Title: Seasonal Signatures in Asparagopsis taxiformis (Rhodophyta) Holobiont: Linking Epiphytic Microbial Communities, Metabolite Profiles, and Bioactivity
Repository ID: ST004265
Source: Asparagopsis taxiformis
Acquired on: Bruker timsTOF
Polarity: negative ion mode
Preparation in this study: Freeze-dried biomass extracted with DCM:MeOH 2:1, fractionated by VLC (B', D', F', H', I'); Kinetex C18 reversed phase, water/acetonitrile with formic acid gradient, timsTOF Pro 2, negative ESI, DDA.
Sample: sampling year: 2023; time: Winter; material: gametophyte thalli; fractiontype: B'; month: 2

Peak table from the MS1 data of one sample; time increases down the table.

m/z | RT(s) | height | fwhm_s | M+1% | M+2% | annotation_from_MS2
366.796 | 25 | 8.1e3 | 5 | - | - |
296.688 | 25 | 5.0e3 | 8 | - | - |
180.915 | 25 | 4.8e3 | 8 | - | - |
294.690 | 25 | 4.0e3 | 8 | - | - |
364.798 | 25 | 3.4e3 | 6 | - | - |
274.823 | 27 | 6.9e4 | 5 | - | - |
276.821 | 27 | 6.6e4 | 5 | - | - |
177.870 | 27 | 6.0e4 | 5 | - | - |
116.983 | 27 | 5.6e4 | 8 | - | - |
179.868 | 27 | 3.0e4 | 5 | - | - |
175.872 | 27 | 2.8e4 | 5 | - | - |
272.825 | 27 | 2.5e4 | 5 | - | - |
118.999 | 27 | 1.6e4 | 8 | - | - |
100.988 | 27 | 9.4e3 | 8 | - | - |
182.825 | 29 | 2.0e5 | 9 | - | - |
180.827 | 29 | 1.1e5 | 9 | - | - |
184.823 | 29 | 9.7e4 | 9 | - | - |
201.991 | 29 | 6.9e4 | 7 | - | - |
199.993 | 29 | 6.8e4 | 7 | - | - |
281.918 | 29 | 6.3e4 | 7 | - | - |
160.843 | 29 | 5.0e4 | 7 | - | - |
279.778 | 29 | 3.2e4 | 7 | - | - |
279.920 | 29 | 3.2e4 | 7 | - | - |
281.776 | 29 | 3.0e4 | 7 | - | - |
283.915 | 29 | 3.0e4 | 7 | - | - |
162.841 | 29 | 2.5e4 | 7 | - | - |
158.845 | 29 | 2.5e4 | 7 | - | - |
278.818 | 29 | 2.2e4 | 5 | - | - |
198.869 | 29 | 1.8e4 | 7 | - | - |
200.867 | 29 | 1.8e4 | 7 | - | - |
385.824 | 29 | 1.6e4 | 5 | - | - |
257.797 | 29 | 1.5e4 | 5 | - | - |
383.826 | 29 | 1.5e4 | 5 | - | - |
130.999 | 29 | 1.4e4 | 9 | - | - |
259.794 | 29 | 1.4e4 | 5 | - | - |
282.736 | 29 | 1.4e4 | 5 | - | - |
303.900 | 29 | 1.2e4 | 5 | - | - |
134.925 | 29 | 1.2e4 | 5 | - | - |
380.868 | 29 | 1.2e4 | 5 | - | - |
198.887 | 29 | 1.1e4 | 9 | - | - |
378.871 | 29 | 1.1e4 | 5 | - | - |
132.927 | 29 | 1.1e4 | 5 | - | - |
262.752 | 29 | 1.0e4 | 5 | - | - |
196.889 | 29 | 9.9e3 | 7 | - | - |
264.750 | 29 | 9.2e3 | 5 | - | - |
283.774 | 29 | 8.9e3 | 5 | - | - |
277.780 | 29 | 8.8e3 | 5 | - | - |
138.923 | 29 | 8.0e3 | 10 | - | - |
204.897 | 29 | 7.9e3 | 7 | - | - |
383.685 | 29 | 7.8e3 | 5 | - | - |
136.925 | 29 | 7.6e3 | 10 | - | - |
113.023 | 29 | 4.2e3 | 7 | - | - |
172.843 | 31 | 5.2e6 | 7 | 1 | 48 |
170.845 | 31 | 2.5e6 | 7 | 1 | - |
216.833 | 31 | 1.4e6 | 7 | 2 | 72 |
262.839 | 31 | 1.1e6 | 7 | 3 | 51 |
214.835 | 31 | 6.7e5 | 7 | - | - |
260.841 | 31 | 5.9e5 | 7 | 3 | - |
220.830 | 31 | 2.9e5 | 7 | - | - |
244.828 | 31 | 2.3e5 | 7 | - | - |
179.039 | 31 | 1.4e5 | 5 | - | - |
242.830 | 31 | 1.2e5 | 7 | - | - |
246.826 | 31 | 1.1e5 | 7 | - | - |
344.763 | 31 | 1.1e5 | 7 | - | - |
342.765 | 31 | 1.1e5 | 7 | - | - |
256.828 | 31 | 1.0e5 | 5 | - | - |
128.893 | 31 | 9.7e4 | 5 | - | - |
264.820 | 31 | 8.7e4 | 5 | - | - |
103.004 | 31 | 7.9e4 | 9 | - | - |
254.831 | 31 | 5.8e4 | 5 | - | - |
492.662 | 31 | 5.4e4 | 5 | - | - |
488.666 | 31 | 5.3e4 | 5 | - | - |
218.889 | 31 | 5.1e4 | 7 | - | - |
218.849 | 31 | 4.9e4 | 7 | - | - |
266.818 | 31 | 4.9e4 | 5 | - | - |
506.677 | 31 | 4.7e4 | 5 | - | - |
510.672 | 31 | 4.6e4 | 5 | - | - |
346.737 | 31 | 4.5e4 | 5 | - | - |
340.767 | 31 | 3.8e4 | 7 | - | - |
346.761 | 31 | 3.7e4 | 7 | - | - |
110.976 | 31 | 2.7e4 | 7 | - | - |
176.902 | 31 | 2.5e4 | 5 | - | - |
130.891 | 31 | 2.4e4 | 5 | - | - |
142.917 | 31 | 2.3e4 | 9 | - | - |
140.920 | 31 | 2.1e4 | 9 | - | - |
174.904 | 31 | 2.1e4 | 7 | - | - |
344.741 | 31 | 1.9e4 | 5 | - | - |
284.927 | 31 | 1.7e4 | 5 | - | - |
364.747 | 31 | 1.7e4 | 5 | - | - |
344.780 | 31 | 1.7e4 | 9 | - | - |
366.745 | 31 | 1.6e4 | 5 | - | - |
252.833 | 31 | 1.5e4 | 5 | - | - |
346.779 | 31 | 1.5e4 | 7 | - | - |
190.898 | 31 | 1.2e4 | 10 | - | - |
200.878 | 31 | 1.2e4 | 5 | - | - |
192.896 | 31 | 1.2e4 | 12 | - | - |
376.749 | 31 | 1.1e4 | 5 | - | - |
298.819 | 31 | 1.1e4 | 5 | - | - |
222.907 | 31 | 1.0e4 | 7 | - | - |
120.970 | 31 | 9.0e3 | 7 | - | - |
202.899 | 31 | 7.5e3 | 7 | - | - |
149.010 | 31 | 7.4e3 | 7 | - | - |
250.836 | 31 | 7.3e3 | 5 | - | - |
148.925 | 31 | 7.1e3 | 7 | - | - |
127.003 | 31 | 6.4e3 | 7 | - | - |
300.775 | 31 | 5.9e3 | 7 | - | - |
162.920 | 31 | 5.8e3 | 7 | - | - |
160.922 | 31 | 5.8e3 | 7 | - | - |
176.936 | 31 | 3.7e3 | 11 | - | - |
238.886 | 31 | 3.1e3 | 9 | - | - |
181.054 | 32 | 9.1e4 | 5 | - | - |
334.727 | 32 | 6.1e4 | 9 | - | - |
332.729 | 32 | 6.0e4 | 9 | - | - |
228.833 | 32 | 2.6e4 | 7 | - | - |
226.835 | 32 | 1.4e4 | 7 | - | - |
230.831 | 32 | 1.2e4 | 7 | - | - |
150.923 | 32 | 7.9e3 | 7 | - | - |
388.736 | 32 | 5.5e3 | 7 | - | - |
298.776 | 32 | 4.7e3 | 7 | - | - |
115.076 | 32 | 3.5e3 | 7 | - | - |
286.740 | 34 | 8.6e5 | 9 | - | - |
284.742 | 34 | 4.6e5 | 9 | - | - |
288.738 | 34 | 4.2e5 | 9 | - | - |
134.986 | 34 | 5.1e4 | 11 | - | - |
244.932 | 34 | 4.5e4 | 5 | - | - |
198.840 | 34 | 3.2e4 | 18 | - | - |
136.983 | 34 | 1.9e4 | 11 | - | - |
178.935 | 34 | 1.4e4 | 12 | - | - |
180.933 | 34 | 1.4e4 | 12 | - | - |
178.845 | 34 | 1.2e4 | 15 | - | - |
180.843 | 34 | 1.1e4 | 15 | - | - |
312.823 | 34 | 1.1e4 | 9 | - | - |
120.911 | 34 | 7.5e3 | 19 | - | - |
118.913 | 34 | 7.3e3 | 20 | - | - |
156.889 | 34 | 6.4e3 | 11 | - | - |
154.891 | 34 | 5.3e3 | 11 | - | - |
200.838 | 36 | 6.0e4 | 18 | - | - |
202.836 | 36 | 3.0e4 | 18 | - | - |
126.905 | 40 | 9.2e5 | 35 | - | - |
380.715 | 40 | 3.5e5 | 21 | - | - |
247.980 | 40 | 1.4e4 | 8 | - | - |
228.814 | 40 | 1.4e4 | 13 | - | - |
390.751 | 40 | 1.3e4 | 8 | - | - |
230.812 | 40 | 1.2e4 | 13 | - | - |
392.750 | 40 | 7.2e3 | 8 | - | - |
388.753 | 40 | 6.7e3 | 6 | - | - |
254.818 | 40 | 3.9e3 | 19 | - | - |
226.831 | 41 | 1.1e4 | 48 | - | - |
170.944 | 46 | 6.9e3 | 17 | - | - |
168.947 | 47 | 9.7e3 | 15 | - | - |
372.823 | 47 | 7.8e3 | 25 | - | - |
230.849 | 47 | 6.0e3 | 23 | - | - |
228.851 | 47 | 3.6e3 | 23 | - | - |
188.906 | 49 | 1.6e4 | 53 | - | - |
426.694 | 49 | 4.8e3 | 19 | - | - |
337.741 | 49 | 3.6e3 | 18 | - | - |
232.847 | 49 | 3.4e3 | 19 | - | - |
276.800 | 50 | 1.2e5 | 46 | - | - |
214.894 | 50 | 5.0e4 | 19 | 6 | - |
212.896 | 50 | 3.8e4 | 19 | 5 | - |
248.825 | 50 | 2.9e4 | 24 | - | - |
271.845 | 50 | 4.6e3 | 19 | - | - |
166.898 | 50 | 4.0e3 | 51 | - | - |
258.844 | 54 | 3.3e5 | 37 | 5 | - |
256.846 | 54 | 1.6e5 | 38 | 5 | - |
438.650 | 55 | 9.3e3 | 28 | - | - |
436.650 | 55 | 8.3e3 | 24 | - | - |
440.646 | 55 | 3.9e3 | 26 | - | - |
444.644 | 56 | 5.0e3 | 61 | - | - |
563.554 | 56 | 4.8e3 | 22 | - | - |
439.648 | 56 | 3.4e3 | 34 | - | - |
201.026 | 64 | 5.3e3 | 50 | - | - |
217.004 | 98 | 8.0e3 | 194 | - | - |
206.862 | 137 | 4.1e3 | 47 | - | - |
204.865 | 139 | 8.3e3 | 49 | - | - |
202.868 | 139 | 4.5e3 | 59 | - | - |
141.017 | 156 | 4.4e3 | 210 | - | - |
252.810 | 218 | 3.9e3 | 55 | - | - |
248.816 | 220 | 2.3e4 | 72 | - | - |
250.813 | 223 | 1.6e4 | 72 | - | - |
246.819 | 223 | 1.1e4 | 55 | - | - |
222.915 | 230 | 4.8e3 | 216 | - | - |
394.852 | 234 | 3.3e3 | 200 | - | - |
372.824 | 243 | 1.1e4 | 28 | - | - |
328.880 | 262 | 3.6e3 | 212 | - | - |
292.765 | 267 | 1.8e4 | 53 | - | - |
290.767 | 270 | 6.2e3 | 53 | - | - |
294.763 | 271 | 1.8e4 | 54 | - | - |
284.774 | 273 | 5.2e3 | 15 | - | - |
282.776 | 273 | 5.1e3 | 16 | - | - |
296.761 | 274 | 6.1e3 | 55 | - | - |
242.177 | 289 | 6.5e3 | 7 | - | - |
328.724 | 296 | 1.2e4 | 24 | - | - |
326.726 | 296 | 9.9e3 | 24 | - | - |
324.728 | 298 | 3.8e3 | 22 | - | - |
178.051 | 299 | 3.4e3 | 10 | - | - |
330.722 | 301 | 6.2e3 | 25 | - | - |
269.104 | 304 | 4.5e3 | 35 | - | - |
138.940 | 310 | 3.3e4 | 9 | - | - |
140.938 | 310 | 3.1e4 | 9 | - | - |
124.925 | 310 | 1.7e4 | 9 | - | - |
126.922 | 310 | 1.7e4 | 9 | - | - |
335.052 | 311 | 1.5e4 | 8 | 16 | - |
379.042 | 311 | 9.5e3 | 9 | - | - |
294.813 | 311 | 3.9e3 | 188 | - | - |
309.171 | 314 | 5.8e3 | 9 | - | - |
160.843 | 318 | 1.7e4 | 61 | - | - |
162.841 | 318 | 9.1e3 | 53 | - | - |
158.845 | 318 | 8.5e3 | 63 | - | - |
370.675 | 319 | 1.1e4 | 39 | - | - |
239.078 | 320 | 1.6e4 | 33 | 17 | - |
374.671 | 322 | 1.0e4 | 41 | - | - |
418.200 | 325 | 5.9e4 | 8 | 25 | 4 |
440.182 | 325 | 5.6e3 | 8 | - | - |
546.113 | 325 | 4.4e3 | 10 | - | - |
498.127 | 325 | 3.2e3 | 7 | - | - |
372.673 | 326 | 1.6e4 | 39 | - | - |
157.124 | 328 | 8.9e3 | 9 | - | - |
355.151 | 328 | 3.5e3 | 5 | - | - |
293.177 | 329 | 1.0e5 | 7 | 18 | - | C17H25O4-
236.106 | 329 | 3.6e4 | 7 | 18 | - |
221.155 | 329 | 2.2e4 | 7 | 19 | - |
315.158 | 329 | 5.3e3 | 8 | - | - |
220.147 | 329 | 4.3e3 | 8 | - | - |
164.072 | 331 | 2.5e4 | 7 | 12 | - | C9H10NO2-
374.712 | 332 | 3.8e3 | 70 | - | - |
239.129 | 343 | 3.6e3 | 7 | - | - |
195.140 | 344 | 5.0e3 | 6 | - | - |
484.866 | 346 | 3.4e3 | 8 | - | - |
418.662 | 347 | 4.7e3 | 71 | - | - |
402.942 | 347 | 3.2e3 | 7 | - | - |
431.048 | 349 | 5.3e3 | 7 | - | - |
748.935 | 350 | 3.1e3 | 21 | - | - |
276.938 | 357 | 3.6e3 | 6 | - | - |
290.953 | 358 | 4.1e3 | 6 | - | - |
876.847 | 359 | 8.0e3 | 20 | 21 | - |
303.844 | 359 | 7.2e3 | 8 | - | - |
305.843 | 359 | 3.6e3 | 7 | - | - |
301.846 | 359 | 3.2e3 | 9 | - | - |
167.108 | 359 | 3.2e3 | 6 | - | - |
138.940 | 360 | 8.0e3 | 10 | - | - |
140.938 | 360 | 7.4e3 | 9 | - | - |
204.914 | 361 | 3.5e3 | 38 | - | - |
124.925 | 362 | 8.7e3 | 8 | - | - |
126.922 | 362 | 8.0e3 | 8 | - | - |
686.952 | 362 | 3.4e3 | 13 | - | - |
684.954 | 362 | 3.1e3 | 11 | - | - |
420.660 | 363 | 4.7e3 | 62 | - | - |
195.139 | 364 | 1.6e4 | 6 | - | - |
171.139 | 364 | 5.6e3 | 7 | - | - |
239.129 | 364 | 5.4e3 | 6 | - | - |
276.800 | 366 | 3.4e4 | 89 | - | - |
754.921 | 367 | 5.8e3 | 13 | 29 | - |
860.852 | 367 | 5.7e3 | 12 | 29 | - |
732.940 | 368 | 6.3e4 | 12 | 23 | 4 |
286.740 | 368 | 3.4e3 | 96 | - | - |
812.867 | 369 | 2.0e4 | 8 | 25 | 107 |
228.814 | 369 | 8.0e3 | 52 | - | - |
230.812 | 369 | 7.9e3 | 68 | - | - |
182.825 | 369 | 6.8e3 | 12 | - | - |
194.083 | 369 | 5.5e3 | 6 | - | - |
180.827 | 369 | 3.8e3 | 12 | - | - |
184.823 | 369 | 3.3e3 | 12 | - | - |
277.181 | 371 | 3.5e3 | 7 | - | - |
206.155 | 374 | 5.5e3 | 8 | - | - |
399.120 | 376 | 4.0e3 | 6 | - | - |
235.122 | 377 | 1.9e4 | 6 | - | - |
153.129 | 377 | 1.6e4 | 6 | - | - |
221.155 | 377 | 1.2e4 | 6 | - | - |
197.119 | 377 | 1.1e4 | 6 | - | - |
292.192 | 377 | 5.7e3 | 7 | - | - |
326.907 | 377 | 5.4e3 | 9 | - | - |
179.108 | 377 | 5.1e3 | 6 | - | - |
352.213 | 377 | 3.9e3 | 5 | - | - |
122.968 | 380 | 7.1e3 | 235 | - | - |
294.904 | 381 | 8.1e3 | 94 | - | - |
334.897 | 381 | 7.7e3 | 84 | - | - |
223.029 | 381 | 6.0e3 | 7 | - | - |
239.060 | 381 | 3.2e3 | 5 | - | - |
206.950 | 382 | 7.3e3 | 94 | - | - |
228.932 | 383 | 9.8e3 | 228 | - | - |
400.869 | 383 | 5.7e3 | 26 | - | - |
188.940 | 385 | 1.9e4 | 254 | - | - |
312.915 | 385 | 3.7e3 | 226 | - | - |
589.033 | 388 | 4.7e3 | 6 | - | - |
223.134 | 389 | 3.7e3 | 8 | - | - |
380.714 | 391 | 4.7e3 | 6 | - | - |
188.906 | 391 | 3.6e3 | 8 | - | - |
734.956 | 392 | 1.3e4 | 16 | - | - |
416.849 | 392 | 8.4e3 | 7 | - | - |
124.924 | 397 | 1.7e5 | 7 | - | - |
138.940 | 397 | 1.6e5 | 7 | - | - |
126.922 | 397 | 1.6e5 | 7 | - | - |
140.938 | 397 | 1.5e5 | 7 | - | - |
446.710 | 397 | 6.4e4 | 7 | 7 | 69 |
386.689 | 397 | 5.9e4 | 7 | - | - |
432.694 | 397 | 5.9e4 | 7 | - | - |
444.712 | 397 | 4.4e4 | 7 | - | - |
384.691 | 397 | 4.0e4 | 7 | - | - |
388.687 | 397 | 3.8e4 | 7 | - | - |
434.692 | 397 | 3.8e4 | 7 | - | - |
430.697 | 397 | 3.7e4 | 7 | - | - |
450.706 | 397 | 1.1e4 | 8 | - | - |
442.714 | 397 | 1.1e4 | 7 | - | - |
382.693 | 397 | 1.0e4 | 7 | - | - |
436.690 | 397 | 9.7e3 | 7 | - | - |
428.698 | 397 | 9.4e3 | 7 | - | - |
390.685 | 397 | 8.4e3 | 8 | - | - |
112.986 | 397 | 8.0e3 | 11 | - | - |
466.616 | 397 | 6.8e3 | 5 | - | - |
468.613 | 397 | 6.8e3 | 7 | - | - |
277.185 | 397 | 5.8e3 | 16 | - | - |
405.150 | 399 | 8.8e4 | 8 | 23 | - |
445.187 | 399 | 6.8e4 | 7 | 26 | - |
212.076 | 399 | 1.5e4 | 8 | - | - |
265.109 | 399 | 1.2e4 | 8 | - | - |
425.159 | 399 | 7.9e3 | 7 | - | - |
145.051 | 399 | 7.6e3 | 7 | - | - |
513.078 | 399 | 6.3e3 | 9 | 28 | - |
297.154 | 399 | 3.9e3 | 9 | - | - |
810.850 | 399 | 3.9e3 | 17 | - | - |
371.073 | 399 | 3.8e3 | 6 | - | - |
812.849 | 399 | 3.6e3 | 18 | - | - |
115.040 | 399 | 3.4e3 | 7 | - | - |
385.166 | 399 | 3.2e3 | 7 | - | - |
265.148 | 400 | 1.9e4 | 6 | - | - |
238.754 | 402 | 9.3e3 | 7 | - | - |
240.752 | 402 | 9.0e3 | 7 | - | - |
858.836 | 404 | 4.5e4 | 17 | 24 | 5 |
291.200 | 404 | 6.0e3 | 12 | - | - |
940.761 | 404 | 3.8e3 | 13 | - | - |
938.763 | 404 | 3.5e3 | 13 | - | - |
986.749 | 406 | 9.8e3 | 9 | 19 | - |
289.073 | 408 | 4.9e3 | 6 | - | - |
211.134 | 409 | 7.3e4 | 6 | 14 | - | C12H19O3-
167.144 | 409 | 2.0e4 | 6 | - | - |
154.064 | 409 | 1.4e4 | 6 | - | - |
750.906 | 409 | 1.1e4 | 7 | - | - |
591.048 | 409 | 6.3e3 | 6 | - | - |
255.197 | 409 | 5.4e3 | 7 | - | - |
880.818 | 409 | 4.2e3 | 17 | - | - |
594.964 | 412 | 3.9e3 | 6 | - | - |
311.169 | 414 | 1.1e4 | 10 | 25 | - |
309.174 | 417 | 5.5e3 | 6 | - | - |
752.904 | 419 | 3.7e3 | 20 | - | - |
305.216 | 420 | 4.2e3 | 11 | - | - |
422.739 | 421 | 6.7e3 | 6 | - | - |
424.737 | 421 | 6.2e3 | 6 | - | - |
199.171 | 423 | 2.2e4 | 6 | 14 | - |
344.828 | 423 | 5.6e3 | 7 | - | - |
351.193 | 423 | 3.4e3 | 4 | - | - |
200.838 | 425 | 9.8e3 | 6 | - | - |
419.107 | 425 | 5.1e3 | 6 | - | - |
198.840 | 425 | 4.7e3 | 8 | - | - |
353.201 | 425 | 3.5e3 | 4 | - | - |
202.836 | 426 | 5.3e3 | 6 | - | - |
297.244 | 427 | 3.2e3 | 8 | - | - |
470.725 | 428 | 2.4e4 | 6 | - | - |
325.185 | 429 | 1.4e4 | 9 | 20 | - |
796.854 | 429 | 7.8e3 | 13 | - | - |
842.843 | 429 | 6.0e3 | 15 | 23 | - |
736.911 | 429 | 5.0e3 | 15 | - | - |
714.929 | 431 | 2.6e4 | 13 | 20 | - |
293.179 | 432 | 9.1e3 | 7 | - | - |
421.227 | 433 | 6.1e3 | 5 | - | - |
794.856 | 434 | 7.5e3 | 14 | - | - |
246.827 | 435 | 7.6e3 | 6 | - | - |
248.824 | 435 | 6.6e3 | 6 | - | - |
242.791 | 435 | 3.2e3 | 7 | - | - |
384.673 | 436 | 1.2e4 | 7 | - | - |
386.671 | 436 | 8.0e3 | 7 | - | - |
382.675 | 436 | 7.8e3 | 7 | - | - |
200.838 | 441 | 2.1e4 | 7 | - | - |
198.841 | 441 | 1.1e4 | 7 | - | - |
202.836 | 441 | 9.1e3 | 7 | - | - |
339.201 | 444 | 1.2e4 | 10 | 22 | - |
225.187 | 446 | 5.8e3 | 8 | - | - |
202.877 | 447 | 3.4e3 | 6 | - | - |
653.302 | 447 | 3.1e3 | 5 | - | - |
337.206 | 449 | 4.2e3 | 6 | - | - |
246.827 | 450 | 2.9e4 | 7 | - | - |
248.825 | 450 | 2.8e4 | 6 | - | - |
213.186 | 452 | 6.9e3 | 7 | - | - |
890.863 | 452 | 4.6e3 | 19 | - | - |
844.858 | 454 | 6.0e3 | 8 | 21 | - |
738.928 | 454 | 5.2e3 | 9 | - | - |
752.921 | 454 | 3.4e3 | 9 | - | - |
796.873 | 454 | 3.4e3 | 8 | - | - |
716.945 | 455 | 2.9e4 | 8 | 22 | - |
798.870 | 455 | 3.2e3 | 8 | - | - |
569.623 | 456 | 5.1e3 | 11 | - | - |
756.940 | 456 | 3.2e3 | 12 | - | - |
473.283 | 457 | 1.3e4 | 5 | 31 | - |
269.104 | 457 | 7.3e3 | 5 | - | - |
297.244 | 458 | 7.0e3 | 8 | - | - |
285.045 | 460 | 3.5e3 | 8 | - | - |
553.087 | 463 | 3.8e3 | 7 | - | - |
321.211 | 463 | 3.4e3 | 5 | - | - |
551.088 | 463 | 3.3e3 | 5 | - | - |
964.778 | 464 | 5.5e3 | 9 | 30 | 98 |
